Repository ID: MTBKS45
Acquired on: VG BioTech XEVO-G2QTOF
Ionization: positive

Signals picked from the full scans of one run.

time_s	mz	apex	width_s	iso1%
660	242.248	3.1e2	2	-
660	435.286	2.8e2	1	-
660	571.456	6.3e2	2	-
660	465.381	3.6e2	1	-
660	556.433	5.7e2	1	-
660	527.427	3.6e2	1	-
660	747.554	3.2e2	1	-
660	179.067	3.0e2	1	-
660	465.373	3.0e2	1	-
660	112.019	2.6e2	1	-
661	279.160	5.4e2	2	-
661	502.367	3.8e2	1	-
661	262.181	2.9e2	1	-
661	790.572	2.8e2	1	-
661	451.367	3.7e2	1	-
661	445.121	3.7e2	1	-
661	380.337	5.0e2	2	40
661	790.592	4.5e2	4	-
661	336.318	3.1e2	1	-
661	513.415	2.9e2	2	-
661	219.176	3.8e2	1	-
661	320.284	2.9e2	1	-
661	355.288	2.6e2	1	-
661	429.318	3.3e2	1	-
661	341.268	3.1e2	1	-
661	256.263	2.6e2	1	-
661	275.258	4.9e2	1	-
661	281.265	4.1e2	1	-
661	378.331	3.7e2	2	-
661	452.366	3.1e2	1	-
661	251.046	4.7e2	1	-
661	336.311	3.1e2	1	-
661	659.530	5.0e2	1	-
661	199.182	3.9e2	4	-
661	355.279	2.7e2	1	-
661	133.077	2.7e2	1	-
662	103.077	3.4e2	1	-
662	275.261	3.0e2	1	-
662	385.293	2.7e2	2	-
662	407.331	3.7e2	1	-
662	195.125	3.4e2	3	-
662	747.569	4.5e2	2	39
662	279.158	4.2e2	2	-
662	679.441	4.1e2	1	-
662	439.380	4.0e2	2	-
662	443.334	3.1e2	2	-
662	151.097	4.1e2	2	-
662	363.315	6.0e2	1	-
662	149.931	3.0e2	4	-
662	635.429	3.0e2	0	-
662	251.052	2.8e2	1	-
662	207.159	4.7e2	7	-
662	251.183	2.8e2	1	-
662	616.409	2.7e2	1	-
662	591.400	2.7e2	1	-
663	181.123	6.3e2	1	-
663	619.435	2.7e2	2	-
663	102.095	2.6e2	1	-
663	443.328	3.9e2	1	-
663	271.188	3.2e2	2	-
663	509.406	4.7e2	1	-
663	502.373	3.2e2	2	-
663	572.458	3.3e2	1	-
663	319.288	3.2e2	1	-
663	273.167	2.9e2	1	-
663	171.100	2.7e2	2	-
663	531.383	3.6e2	1	-
663	790.579	3.5e2	1	-
663	575.402	3.1e2	0	-
663	280.096	3.0e2	4	-
663	591.389	4.9e2	2	-
663	660.515	3.5e2	2	-
663	679.428	3.5e2	2	-
663	112.086	2.8e2	1	-
663	378.334	2.8e2	0	-
663	616.411	4.8e2	1	58
663	130.157	3.7e2	0	-
663	103.955	3.4e2	3	-
664	528.433	2.8e2	2	-
664	615.407	5.2e2	1	-
664	422.381	5.8e2	2	-
664	531.389	3.6e2	0	-
664	572.468	2.6e2	1	-
664	439.382	5.7e2	5	-
664	249.206	4.9e2	4	-
664	575.418	3.2e2	2	-
664	635.414	5.1e2	4	-
664	653.255	3.1e2	1	-
664	509.414	2.7e2	1	-
664	391.287	5.5e2	2	-
664	103.075	3.1e2	1	-
665	350.324	3.3e2	2	-
665	251.189	3.2e2	1	-
665	229.145	3.0e2	1	-
665	616.481	2.8e2	1	-
665	378.326	5.1e2	1	-
665	703.552	4.9e2	1	-
665	466.410	4.1e2	2	-
665	509.399	4.0e2	1	-
665	199.179	3.4e2	1	-
665	592.383	3.0e2	1	-
665	355.288	4.6e2	1	-
665	158.098	3.6e2	0	-
665	444.337	3.3e2	3	-
665	510.442	3.0e2	1	-
665	619.444	2.6e2	1	-
665	591.384	5.4e2	1	-
665	710.206	3.5e2	1	-
665	136.026	2.7e2	1	-
665	546.406	2.7e2	0	-
665	790.576	2.7e2	1	72
665	466.391	3.7e2	2	-
665	510.431	2.9e2	0	-
665	509.408	2.6e2	2	-
665	400.309	2.8e2	1	-
666	174.126	5.7e2	1	-
666	663.463	3.0e2	3	-
666	102.127	2.6e2	2	-
666	422.352	3.7e2	1	-
666	780.251	3.6e2	2	-
666	711.204	3.4e2	1	-
666	142.095	2.6e2	0	-
666	483.413	6.2e2	1	-
666	503.327	4.7e2	2	-
666	465.386	4.3e2	1	-
666	355.290	3.7e2	1	-
666	790.592	3.5e2	2	-
666	679.430	5.3e2	2	-
666	422.386	4.4e2	2	-
666	179.063	3.0e2	1	-
666	466.414	3.0e2	1	-
666	723.465	5.0e2	1	-
666	102.091	3.5e2	1	-
666	707.494	3.1e2	2	-
666	679.439	5.2e2	4	-
666	195.123	3.8e2	1	-
666	391.282	3.6e2	1	-
666	592.396	2.9e2	2	-
666	151.094	2.6e2	1	-
667	170.098	6.2e2	1	-
667	575.420	4.8e2	1	-
667	271.189	4.2e2	1	-
667	199.181	3.5e2	1	-
667	591.380	6.2e2	1	-
667	142.098	3.2e2	2	-
667	187.128	4.4e2	1	-
667	636.419	3.4e2	1	-
667	271.185	3.2e2	1	-
667	359.238	2.7e2	0	-
667	170.095	5.6e2	2	-
667	151.098	3.2e2	1	-
667	182.191	5.3e2	4	-
667	548.365	4.0e2	1	-
668	175.131	3.1e2	2	-
668	207.163	2.7e2	1	-
668	195.122	3.3e2	1	-
668	575.413	4.0e2	1	-
668	421.365	3.7e2	1	-
668	439.391	3.6e2	1	-
668	528.438	3.2e2	1	-
668	488.360	2.9e2	1	-
668	465.382	4.3e2	2	-
668	703.533	2.6e2	1	-
668	439.378	3.3e2	2	-
668	328.264	2.7e2	0	-
668	333.298	6.1e2	2	-
668	415.285	5.6e2	1	-
668	371.257	5.0e2	1	-
668	659.511	3.6e2	1	-
668	378.325	3.2e2	1	-
669	394.349	5.5e2	2	-
669	142.100	3.0e2	1	-
669	484.415	2.6e2	2	-
669	352.324	3.8e2	1	-
669	158.095	3.0e2	2	-
669	746.555	2.9e2	1	-
669	170.097	4.7e2	4	-
669	465.370	4.0e2	1	-
669	187.123	3.0e2	1	-
669	328.271	2.6e2	2	-
669	636.414	2.9e2	1	-
669	179.064	2.7e2	1	-
669	703.539	4.4e2	1	-
669	702.550	3.5e2	1	-
669	452.390	3.0e2	2	-
669	488.369	3.7e2	1	-
669	531.392	3.9e2	1	-
669	615.478	3.5e2	1	-
669	195.125	2.9e2	2	-
669	338.340	3.7e2	4	-
669	548.369	3.5e2	1	-
669	746.560	2.9e2	1	44
669	504.339	2.6e2	2	-
670	591.378	5.9e2	1	-
670	215.129	3.1e2	1	-
670	679.450	5.8e2	0	-
670	794.261	4.2e2	1	-
670	249.209	3.2e2	1	-
670	174.131	5.1e2	1	21
670	723.457	2.6e2	1	-
